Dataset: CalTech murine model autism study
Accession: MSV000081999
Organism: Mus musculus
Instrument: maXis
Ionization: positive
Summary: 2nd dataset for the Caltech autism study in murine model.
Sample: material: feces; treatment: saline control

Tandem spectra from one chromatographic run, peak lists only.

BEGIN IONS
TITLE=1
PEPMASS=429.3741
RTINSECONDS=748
429.373 100
165.092 27
427.301 23
177.091 15
179.103 9
205.120 9
219.136 8
233.154 6
177.130 5
163.110 5
205.104 5
201.130 5
203.103 4
427.363 4
420.783 4
151.077 4
191.107 4
401.347 3
245.266 3
149.099 3
207.147 3
402.343 3
95.086 3
203.141 3
220.974 3
420.271 3
109.030 3
129.071 3
END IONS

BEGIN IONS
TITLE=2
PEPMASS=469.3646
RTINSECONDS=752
469.365 100
216.139 25
201.119 6
467.369 5
186.090 4
466.344 3
85.102 3
148.077 3
217.153 3
467.315 3
197.070 3
367.039 2
202.115 2
173.084 2
133.089 2
175.102 2
322.062 2
457.865 2
467.286 2
161.972 2
172.074 2
188.112 2
205.088 2
215.155 2
256.262 2
269.064 2
426.322 2
454.412 2
END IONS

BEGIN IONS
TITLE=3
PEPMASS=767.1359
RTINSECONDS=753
767.139 100
764.522 15
765.505 13
763.832 11
764.195 9
149.045 9
213.008 9
764.601 9
416.031 8
623.501 8
149.133 7
418.996 7
420.987 7
359.026 7
334.244 7
290.721 7
402.977 7
424.236 7
317.282 6
704.065 6
728.426 6
268.985 6
261.124 6
573.485 6
704.967 6
730.143 6
203.138 6
744.849 6
END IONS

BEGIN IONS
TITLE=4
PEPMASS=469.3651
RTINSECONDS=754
469.366 100
216.138 47
201.115 24
244.263 13
97.104 10
155.010 9
203.097 8
467.377 8
165.086 8
251.991 7
162.122 6
303.099 6
186.092 5
269.125 5
454.165 5
466.538 5
414.264 5
422.731 5
426.123 5
151.941 5
205.021 5
326.174 5
421.363 5
449.029 5
467.333 5
122.079 4
218.141 4
453.231 4
END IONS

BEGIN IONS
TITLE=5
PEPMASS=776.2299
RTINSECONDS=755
693.991 100
355.067 96
371.099 63
299.060 50
359.032 40
772.615 40
445.115 37
372.100 35
285.006 33
87.042 30
356.063 29
297.081 28
694.997 26
493.388 24
503.106 24
225.040 22
200.123 22
167.058 22
773.603 21
223.064 20
300.063 19
357.059 19
281.045 17
561.968 17
736.026 17
776.223 16
342.017 16
694.059 14
END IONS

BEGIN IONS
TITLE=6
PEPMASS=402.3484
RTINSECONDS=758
402.349 100
177.092 26
137.057 20
111.043 12
138.068 9
136.053 6
163.072 6
400.223 5
97.100 5
400.321 5
85.105 4
191.109 3
93.033 3
128.043 3
152.060 3
164.079 3
159.088 3
363.654 3
127.147 3
270.941 3
360.138 3
150.068 2
216.121 2
265.942 2
257.132 2
176.077 2
315.086 2
121.040 2
END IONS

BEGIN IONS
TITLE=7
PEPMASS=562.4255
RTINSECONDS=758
562.422 100
559.383 17
542.501 16
560.381 16
264.266 14
294.109 11
308.133 8
295.117 8
262.252 7
266.118 7
517.342 7
378.193 7
309.132 6
351.178 6
406.238 6
364.191 6
278.115 5
434.266 5
174.087 5
448.285 5
543.502 5
547.402 5
327.345 5
253.142 4
280.268 4
420.254 4
296.114 4
308.092 4
END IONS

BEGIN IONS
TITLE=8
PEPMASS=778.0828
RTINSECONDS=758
693.991 100
561.978 27
736.027 27
778.091 24
694.994 22
493.396 18
429.951 18
775.571 16
776.510 16
245.235 14
287.178 13
355.072 13
87.046 13
775.377 13
775.523 12
495.396 11
200.104 11
243.940 11
135.118 10
315.945 10
263.243 9
115.079 9
285.012 9
365.278 9
748.530 9
371.103 9
430.050 8
79.039 8
END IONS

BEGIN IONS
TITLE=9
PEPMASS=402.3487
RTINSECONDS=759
402.349 100
137.059 32
177.090 27
138.066 16
136.052 15
111.042 11
150.067 8
85.102 7
178.091 7
400.291 7
137.091 5
400.241 5
321.322 5
133.976 5
163.075 4
380.730 4
155.184 4
135.073 3
373.813 3
125.134 3
191.139 3
306.980 3
116.064 3
281.002 3
219.138 3
389.769 3
164.090 3
400.042 3
END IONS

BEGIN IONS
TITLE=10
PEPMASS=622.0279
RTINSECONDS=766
622.029 100
619.362 21
619.487 14
620.370 13
619.418 12
457.323 9
620.336 7
540.004 6
619.240 6
578.451 6
618.454 6
619.528 5
149.132 5
587.507 5
117.092 5
601.513 5
579.264 5
337.258 4
393.959 4
558.007 4
351.959 4
573.366 4
397.315 4
457.368 4
111.115 4
259.190 4
148.134 4
201.116 4
END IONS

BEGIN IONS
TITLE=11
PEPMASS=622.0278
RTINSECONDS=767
622.028 100
619.362 39
457.328 19
619.494 17
620.375 16
619.426 15
620.503 12
539.991 8
455.983 8
618.446 7
289.950 7
334.141 7
534.468 7
483.331 7
618.519 6
416.967 6
581.611 6
558.023 6
600.443 6
142.903 6
585.489 6
287.945 5
377.301 5
85.098 5
344.258 5
618.496 5
362.097 5
477.989 5
END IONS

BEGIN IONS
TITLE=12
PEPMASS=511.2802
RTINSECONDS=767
142.938 100
511.285 27
144.932 8
509.395 6
95.085 6
115.962 6
187.105 6
368.140 5
153.028 5
283.168 5
509.305 5
362.902 4
486.332 4
475.267 4
278.997 4
368.909 4
177.066 4
237.082 4
245.011 4
254.244 3
141.016 3
283.275 3
201.042 3
264.278 3
470.257 3
471.267 3
315.284 3
381.210 3
END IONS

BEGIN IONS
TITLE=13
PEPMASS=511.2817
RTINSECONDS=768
142.937 100
511.282 23
87.043 9
189.002 9
264.263 8
299.256 8
160.951 7
445.735 7
249.052 7
85.102 6
133.992 6
465.237 6
509.117 6
354.818 6
302.271 5
243.124 5
313.177 5
145.041 5
223.071 5
283.286 5
384.240 5
174.092 4
144.081 4
195.036 4
473.334 4
491.350 4
252.267 4
353.198 4
END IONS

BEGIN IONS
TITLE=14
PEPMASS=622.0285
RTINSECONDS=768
622.029 100
619.364 44
619.494 15
620.364 13
620.408 9
413.974 7
539.992 7
606.511 6
351.959 5
574.372 5
602.443 5
401.371 5
331.944 5
603.475 5
207.129 5
562.667 5
618.396 5
265.943 4
472.269 4
473.159 4
480.999 4
619.291 4
187.109 4
198.110 4
319.232 4
135.970 4
189.130 4
335.148 4
END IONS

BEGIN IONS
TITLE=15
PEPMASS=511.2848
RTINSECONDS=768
142.937 100
511.281 29
492.473 11
160.949 8
509.352 5
236.232 5
264.266 5
493.493 5
144.943 4
493.391 3
470.403 3
485.690 3
282.273 3
509.310 3
353.665 3
162.962 2
177.112 2
181.015 2
252.267 2
474.458 2
178.118 2
193.021 2
247.105 2
308.301 2
462.053 2
466.429 2
243.197 2
287.031 2
END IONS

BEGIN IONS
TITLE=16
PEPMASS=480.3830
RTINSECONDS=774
218.153 100
219.151 25
480.385 25
174.094 11
202.126 7
203.136 7
148.075 6
190.123 5
357.157 4
154.074 4
233.182 4
415.815 4
456.324 4
126.021 4
206.191 4
155.990 4
160.082 4
137.122 3
176.103 3
458.023 3
252.108 3
382.999 3
439.322 3
226.987 3
463.815 3
218.108 3
140.044 3
162.092 3
END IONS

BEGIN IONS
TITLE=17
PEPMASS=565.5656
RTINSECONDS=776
565.568 100
282.278 90
310.311 85
311.312 18
299.304 16
327.336 14
283.282 14
281.293 11
562.436 8
309.326 8
328.340 6
563.375 4
164.918 4
300.309 4
563.517 3
200.898 3
544.521 3
562.356 3
548.424 2
545.816 2
192.114 2
528.476 2
312.312 2
383.068 2
106.066 2
147.163 2
303.106 2
563.432 2
END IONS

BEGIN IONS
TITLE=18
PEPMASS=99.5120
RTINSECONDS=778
97.008 100
84.995 28
84.944 20
END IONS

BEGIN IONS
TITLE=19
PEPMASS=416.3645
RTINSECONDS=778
416.363 100
151.076 67
150.068 21
191.108 15
152.076 8
177.092 4
164.117 3
205.118 3
277.290 3
224.015 3
203.148 3
149.028 2
207.134 2
153.004 2
365.221 2
211.889 2
347.209 2
76.934 2
145.101 2
206.861 2
363.332 2
123.077 2
135.075 2
149.096 2
162.101 2
262.190 2
316.130 2
401.336 2
END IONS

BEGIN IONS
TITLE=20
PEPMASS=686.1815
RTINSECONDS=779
355.071 100
299.059 71
225.042 69
371.099 67
223.062 66
683.517 63
285.010 36
356.067 33
686.188 33
297.083 30
682.463 27
684.515 23
357.065 23
429.090 23
300.070 22
283.031 16
373.079 16
682.513 15
281.050 13
301.063 13
287.008 12
87.045 11
169.036 11
372.101 11
253.160 10
303.017 10
298.089 10
324.983 10
END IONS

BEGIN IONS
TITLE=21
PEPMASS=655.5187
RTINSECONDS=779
355.261 100
308.259 66
638.526 46
319.237 37
637.518 34
281.269 31
375.247 31
413.305 29
309.257 28
637.550 26
550.474 26
145.058 25
653.499 25
330.260 22
652.530 21
280.255 20
242.867 20
261.180 17
285.238 17
357.275 17
233.235 16
310.282 15
163.071 15
539.060 15
639.531 15
376.250 14
282.866 13
247.168 13
END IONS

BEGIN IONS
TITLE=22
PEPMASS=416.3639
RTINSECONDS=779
416.365 100
151.075 43
150.066 16
191.105 11
152.078 7
177.095 4
123.080 3
205.125 3
122.076 2
85.100 2
192.112 2
135.081 2
414.297 2
97.099 2
119.081 2
165.104 1
299.145 1
351.725 1
215.034 1
138.069 1
178.095 1
414.418 1
163.113 1
197.157 1
375.252 1
80.947 1
124.084 1
150.967 1
END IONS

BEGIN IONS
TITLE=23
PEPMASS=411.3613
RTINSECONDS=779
411.363 100
409.347 87
97.064 17
109.065 17
151.073 8
175.142 8
389.782 7
233.054 6
205.033 6
409.292 6
119.091 6
227.186 6
409.159 6
173.099 5
242.238 5
163.151 5
216.138 5
355.234 5
137.139 5
183.120 5
187.109 5
198.093 5
378.774 5
254.132 4
121.067 4
163.110 4
173.135 4
217.167 4
END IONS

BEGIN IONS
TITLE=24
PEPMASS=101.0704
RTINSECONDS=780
101.071 100
98.007 74
END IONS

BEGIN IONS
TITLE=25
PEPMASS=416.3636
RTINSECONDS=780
416.364 100
151.075 70
191.105 20
150.069 16
152.078 11
177.089 8
80.949 5
122.073 5
205.120 3
83.084 3
346.327 3
139.072 2
110.056 2
149.097 2
135.080 2
348.203 2
388.329 2
176.082 2
127.145 2
97.946 2
161.080 2
165.169 2
381.782 2
177.042 2
209.937 2
190.903 1
END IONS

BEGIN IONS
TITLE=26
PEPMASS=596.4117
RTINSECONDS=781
596.410 100
204.100 68
310.310 63
593.605 38
512.316 25
511.285 21
327.338 21
594.603 20
323.146 19
311.312 18
348.158 13
142.938 12
217.089 8
174.093 7
593.468 7
87.043 7
309.324 7
513.307 7
173.087 6
310.258 6
172.074 6
328.336 6
378.208 6
204.048 5
390.205 5
264.276 5
376.200 5
512.275 5
END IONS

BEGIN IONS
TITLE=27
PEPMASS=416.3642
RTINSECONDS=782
416.364 100
151.074 65
150.067 23
191.108 11
152.081 7
177.090 7
205.119 6
149.097 3
179.103 2
153.076 2
122.070 2
414.227 2
413.284 2
219.137 2
164.081 2
135.080 2
163.074 2
137.133 2
83.082 2
93.068 2
159.120 2
262.049 2
108.047 1
123.078 1
414.368 1
243.147 1
272.123 1
207.135 1
END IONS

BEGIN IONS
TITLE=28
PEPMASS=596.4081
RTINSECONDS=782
596.411 100
204.101 70
310.309 40
323.148 22
512.311 21
593.596 20
322.147 16
348.159 15
594.598 15
142.941 14
511.285 11
334.142 11
205.107 9
376.188 9
349.157 7
378.203 7
189.075 7
593.383 7
445.262 7
513.323 6
394.246 6
311.313 6
391.213 5
594.027 5
213.009 5
444.251 5
95.084 5
327.334 5
END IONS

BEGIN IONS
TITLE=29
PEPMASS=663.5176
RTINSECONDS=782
663.514 100
661.536 17
644.503 15
660.527 11
629.482 10
136.062 10
610.428 8
174.092 8
611.429 8
661.466 6
363.189 6
365.173 5
648.460 5
661.379 5
333.168 5
523.466 5
231.163 5
159.115 5
173.117 5
106.913 4
281.298 4
313.186 4
343.901 4
197.088 4
157.093 4
358.278 4
290.153 4
600.439 4
END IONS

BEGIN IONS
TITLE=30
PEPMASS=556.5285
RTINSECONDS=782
556.531 100
284.292 31
538.523 22
266.288 20
521.513 18
553.846 18
553.352 14
109.102 12
520.512 11
282.278 11
554.427 10
554.460 9
121.098 9
554.523 8
254.248 8
423.894 8
87.044 8
497.365 8
536.512 8
539.544 6
513.285 6
537.499 6
279.198 5
475.273 5
296.049 5
302.303 5
508.490 5
117.933 5
END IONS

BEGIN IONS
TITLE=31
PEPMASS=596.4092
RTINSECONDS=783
596.410 100
204.102 57
310.310 44
348.161 30
512.317 27
323.149 20
593.597 13
309.325 10
205.108 10
311.313 9
390.205 8
334.143 8
513.314 8
594.613 8
593.522 7
142.934 7
187.104 6
173.083 6
322.145 6
327.335 6
363.175 5
511.288 5
189.077 5
376.190 5
188.102 4
349.164 4
191.112 4
95.086 4
END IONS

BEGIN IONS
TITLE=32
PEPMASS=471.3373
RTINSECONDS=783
471.336 100
104.992 15
469.377 9
468.314 6
411.325 4
469.282 3
423.346 3
230.117 3
468.418 3
387.909 3
469.326 3
269.102 3
125.071 2
158.031 2
344.084 2
295.748 2
301.122 2
406.336 2
467.957 2
387.200 2
416.359 2
199.012 2
213.145 2
468.446 2
469.416 2
398.983 2
225.880 2
254.252 2
END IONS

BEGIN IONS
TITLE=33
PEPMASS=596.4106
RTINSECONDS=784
596.413 100
204.102 55
310.308 25
512.310 17
593.596 17
594.606 16
513.320 16
323.155 13
334.143 12
348.155 12
327.336 10
311.308 9
322.145 9
205.099 7
593.474 7
173.079 6
376.194 6
142.939 6
203.126 6
135.084 5
309.327 5
282.272 5
175.112 5
324.165 4
390.205 4
363.171 4
531.316 4
185.088 4
END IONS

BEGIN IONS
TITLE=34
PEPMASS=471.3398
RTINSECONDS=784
471.337 100
104.990 23
411.323 5
427.269 3
174.003 3
206.086 3
158.014 3
251.046 3
121.012 3
181.013 3
188.073 3
157.067 2
272.246 2
395.099 2
412.315 2
311.275 2
357.188 2
469.530 2
469.328 2
111.113 2
240.107 2
428.272 2
265.039 2
361.193 2
440.095 2
469.177 2
271.717 2
405.172 2
END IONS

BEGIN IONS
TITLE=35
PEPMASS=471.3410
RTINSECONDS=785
471.337 100
104.992 14
447.849 3
123.118 3
469.316 3
429.193 3
145.096 2
469.365 2
153.003 2
256.916 2
179.150 2
358.305 2
423.960 2
111.113 2
141.130 2
469.277 2
240.237 2
410.129 2
466.194 1
453.368 1
END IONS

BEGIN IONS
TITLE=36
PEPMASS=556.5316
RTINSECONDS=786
264.268 100
556.532 79
536.504 35
538.518 29
537.504 26
282.279 26
252.270 20
300.288 18
318.304 17
518.499 14
265.273 13
520.516 9
539.518 8
87.042 8
553.342 8
553.833 6
506.495 5
538.413 5
256.269 5
554.363 5
554.468 5
253.269 5
95.086 5
519.500 5
540.536 4
554.431 4
264.236 4
541.537 3
END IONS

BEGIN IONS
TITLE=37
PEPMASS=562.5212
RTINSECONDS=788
264.268 100
282.276 99
310.308 63
559.383 31
544.506 30
327.332 14
283.279 13
252.266 13
548.407 12
545.520 12
311.313 12
281.289 10
309.324 10
299.304 9
265.272 9
560.390 9
559.477 6
559.514 6
515.320 5
299.278 4
546.500 4
157.979 4
307.287 4
110.109 4
282.200 4
266.248 3
284.291 3
405.375 3
END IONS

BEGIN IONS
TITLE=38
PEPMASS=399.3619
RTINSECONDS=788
399.364 100
97.065 16
109.063 15
123.079 6
380.324 5
83.047 5
201.884 4
81.068 4
397.236 3
367.732 3
178.982 3
191.145 3
381.357 3
179.142 3
107.082 2
123.117 2
135.110 2
382.345 2
381.312 2
217.153 2
151.112 2
192.176 2
137.094 2
146.975 2
165.118 2
179.179 2
277.139 2
119.085 2
END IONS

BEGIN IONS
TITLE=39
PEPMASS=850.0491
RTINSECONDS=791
807.997 100
850.047 44
809.005 18
675.979 13
563.965 9
356.072 8
319.935 7
847.586 7
371.098 7
807.912 6
355.071 6
225.044 5
245.930 5
87.043 5
445.116 5
810.017 5
543.951 5
792.583 4
431.948 4
523.952 4
246.915 4
285.007 4
695.986 4
805.529 4
846.596 4
99.080 3
683.521 3
848.540 3
END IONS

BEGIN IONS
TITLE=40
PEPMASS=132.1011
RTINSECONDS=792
86.097 100
132.097 82
121.963 76
115.964 71
109.017 52
120.026 38
97.006 37
112.016 30
111.015 25
92.947 23
89.003 23
107.008 22
110.937 21
111.036 19
END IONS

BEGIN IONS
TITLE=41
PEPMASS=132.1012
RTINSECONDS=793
86.097 100
132.099 73
112.018 48
120.027 32
97.010 30
115.965 29
121.027 25
121.967 24
100.011 18
98.008 17
107.006 16
109.012 14
87.100 12
92.946 10
90.976 9
END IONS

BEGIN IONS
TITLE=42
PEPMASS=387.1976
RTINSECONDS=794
387.200 100
385.257 29
341.194 13
385.214 12
159.103 12
284.165 11
80.950 11
252.908 10
175.147 9
242.232 9
150.105 9
192.915 9
205.117 9
271.114 9
177.091 8
297.210 8
191.024 8
229.201 7
362.817 7
370.354 7
175.072 7
266.952 7
334.988 5
341.148 4
END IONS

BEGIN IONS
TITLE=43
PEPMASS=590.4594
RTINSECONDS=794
590.457 100
587.548 57
588.550 17
308.126 10
574.428 8
392.228 7
294.114 6
588.381 6
322.140 5
378.206 5
476.314 4
434.265 4
188.107 4
309.124 3
511.275 3
313.272 3
142.938 3
292.134 3
295.115 3
406.237 3
175.133 3
462.298 3
310.310 3
266.112 3
587.365 3
587.418 3
296.128 3
576.418 3
END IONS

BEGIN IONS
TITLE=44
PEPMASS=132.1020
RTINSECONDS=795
86.095 100
132.104 91
111.019 87
97.009 54
110.014 52
112.020 32
120.027 32
109.018 21
106.011 20
121.960 18
98.008 17
118.024 17
101.009 16
100.014 15
116.973 14
END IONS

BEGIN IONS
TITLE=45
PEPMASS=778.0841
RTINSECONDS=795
693.994 100
736.052 24
694.993 23
87.043 19
774.651 16
778.089 14
776.553 12
519.406 11
775.595 10
493.398 9
246.925 9
723.096 9
494.403 9
693.880 9
175.134 8
449.962 8
313.275 7
774.563 7
435.471 7
735.948 6
311.384 6
161.097 6
266.122 6
297.890 6
541.970 6
641.477 6
200.122 6
609.434 6
END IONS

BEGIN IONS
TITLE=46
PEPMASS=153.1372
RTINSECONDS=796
153.138 100
133.919 8
135.928 5
END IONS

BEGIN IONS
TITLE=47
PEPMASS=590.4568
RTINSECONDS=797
590.456 100
587.547 27
308.126 15
294.112 11
392.224 7
588.552 6
364.186 6
295.113 5
420.256 5
574.430 5
280.094 4
378.207 4
575.437 4
309.133 4
322.144 4
462.294 3
588.450 3
336.157 3
350.175 3
406.244 3
476.322 3
365.187 2
576.439 2
279.121 2
407.236 2
532.384 2
490.325 2
188.104 2
END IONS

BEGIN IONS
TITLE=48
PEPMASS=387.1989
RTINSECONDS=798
387.202 100
385.260 31
341.190 14
347.234 12
157.081 12
80.949 11
237.195 10
123.080 10
339.339 9
385.223 9
195.066 9
223.069 9
385.117 8
385.158 8
208.054 8
345.803 8
385.053 7
131.088 7
283.154 7
166.951 6
290.080 6
363.795 6
379.817 6
316.994 5
END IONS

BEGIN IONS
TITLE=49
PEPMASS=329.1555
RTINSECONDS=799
329.157 100
263.884 22
281.892 17
117.960 11
327.146 9
284.896 8
322.061 8
230.894 8
254.913 8
253.898 8
157.029 8
246.159 8
304.687 8
259.880 7
95.085 7
252.914 7
222.870 6
226.877 6
284.813 6
119.959 6
198.916 6
246.890 6
83.087 6
286.907 6
180.086 5
327.227 5
209.149 5
229.890 5
END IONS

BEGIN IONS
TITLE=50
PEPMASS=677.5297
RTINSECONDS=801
677.531 100
87.045 4
631.408 4
675.452 4
675.526 3
325.214 3
674.491 3
127.042 2
675.955 2
239.165 2
313.724 2
651.546 2
160.045 2
397.238 2
495.812 2
618.363 2
657.492 2
219.219 2
167.036 2
226.225 2
377.258 2
674.533 2
131.029 1
237.116 1
264.174 1
378.282 1
446.460 1
449.221 1
END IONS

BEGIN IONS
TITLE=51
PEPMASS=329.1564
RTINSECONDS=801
329.156 100
263.890 17
264.901 17
239.236 14
87.048 14
281.054 12
253.904 12
281.896 12
251.925 10
313.224 9
208.986 8
234.895 8
281.855 8
327.179 8
117.959 8
261.900 7
305.185 7
230.885 7
265.881 7
245.842 7
90.970 6
92.057 6
245.881 6
282.904 6
283.139 6
263.812 6
263.868 5
270.253 5
END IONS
